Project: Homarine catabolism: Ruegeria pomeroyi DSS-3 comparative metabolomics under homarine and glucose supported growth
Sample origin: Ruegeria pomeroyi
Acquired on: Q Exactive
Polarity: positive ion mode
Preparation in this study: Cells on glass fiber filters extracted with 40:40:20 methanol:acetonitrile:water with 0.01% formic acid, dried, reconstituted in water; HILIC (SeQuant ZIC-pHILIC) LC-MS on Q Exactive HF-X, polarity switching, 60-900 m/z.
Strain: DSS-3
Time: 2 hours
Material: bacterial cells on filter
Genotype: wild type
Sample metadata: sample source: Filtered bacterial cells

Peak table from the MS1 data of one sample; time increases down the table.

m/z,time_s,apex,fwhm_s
425.3109,88,1.3e5,14
426.2335,88,1.0e5,16
348.2165,88,9.7e4,19
64.0166,88,8.9e4,45
227.1641,88,7.7e4,26
315.1591,88,7.3e4,10
366.2276,88,7.0e4,20
317.1750,88,6.7e4,11
366.2135,88,6.4e4,16
226.8777,88,6.3e4,11
420.2377,88,6.2e4,8
425.1508,88,6.2e4,6
247.1651,88,6.1e4,14
113.0713,88,6.0e4,14
272.1858,88,5.9e4,10
269.1539,88,5.9e4,16
307.1539,88,5.9e4,8
212.1435,88,5.7e4,15
376.2326,88,5.4e4,10
343.2958,88,4.9e4,6
354.2278,88,4.7e4,8
365.2536,88,4.4e4,6
313.1795,88,4.3e4,11
458.3328,89,1.4e5,13
444.3439,89,1.2e5,19
378.2126,89,9.2e4,19
332.1864,89,8.7e4,12
346.2018,89,8.3e4,20
110.0717,89,7.8e4,6
390.2654,89,7.8e4,19
330.2069,89,7.4e4,22
334.1863,89,7.3e4,15
305.2113,89,7.1e4,18
510.2547,89,6.9e4,15
299.1640,89,6.0e4,25
436.2704,89,5.8e4,8
112.0873,89,5.7e4,9
482.2233,89,5.4e4,12
404.2064,89,5.3e4,7
85.0654,89,4.2e4,5
307.2113,90,1.6e5,16
291.1439,90,1.6e5,17
336.2019,90,1.3e5,16
301.1799,90,1.1e5,25
380.1916,90,8.5e4,22
428.2859,90,8.0e4,19
350.2319,90,7.1e4,21
275.1641,90,6.9e4,22
237.1850,90,6.9e4,13
289.1433,90,5.5e4,12
205.1225,90,4.9e4,10
231.1225,90,4.5e4,17
306.1703,90,3.8e4,5
303.1954,91,1.2e5,16
531.2847,91,1.2e5,14
195.1381,91,9.1e4,19
323.1785,91,8.4e4,16
271.1693,91,8.1e4,19
241.1799,91,7.7e4,16
406.2075,91,7.1e4,18
428.3222,91,7.0e4,16
223.1693,91,6.7e4,15
474.3276,91,6.5e4,18
398.2390,91,6.0e4,16
221.1539,91,5.7e4,18
513.2731,91,5.6e4,9
235.1693,91,5.3e4,19
424.2174,91,5.2e4,18
280.2116,91,5.2e4,5
571.2795,91,5.1e4,9
171.1381,91,5.0e4,15
258.2065,91,5.0e4,11
239.1641,91,4.6e4,11
95.0245,92,1.7e5,110
382.2073,92,9.0e4,16
109.1016,92,6.8e4,29
251.1642,92,6.2e4,17
211.1694,92,6.0e4,16
261.1486,92,4.8e4,13
102.0666,92,3.6e4,6
158.1540,93,1.5e5,15
285.1848,93,7.4e4,23
253.1799,93,6.4e4,21
414.2694,93,6.4e4,15
504.3373,93,6.3e4,8
190.0500,93,5.8e4,30
323.2254,93,4.8e4,7
199.1328,93,4.7e4,6
247.1331,93,4.6e4,7
301.1431,93,4.4e4,10
352.1967,94,1.7e5,21
290.1598,94,1.6e5,18
310.2220,94,1.5e5,19
223.0965,94,1.1e5,24
430.3011,94,7.7e4,16
226.1591,94,6.3e4,16
536.1651,94,5.8e4,5
275.1277,94,5.6e4,7
284.1858,94,5.4e4,15
379.2078,94,5.2e4,7
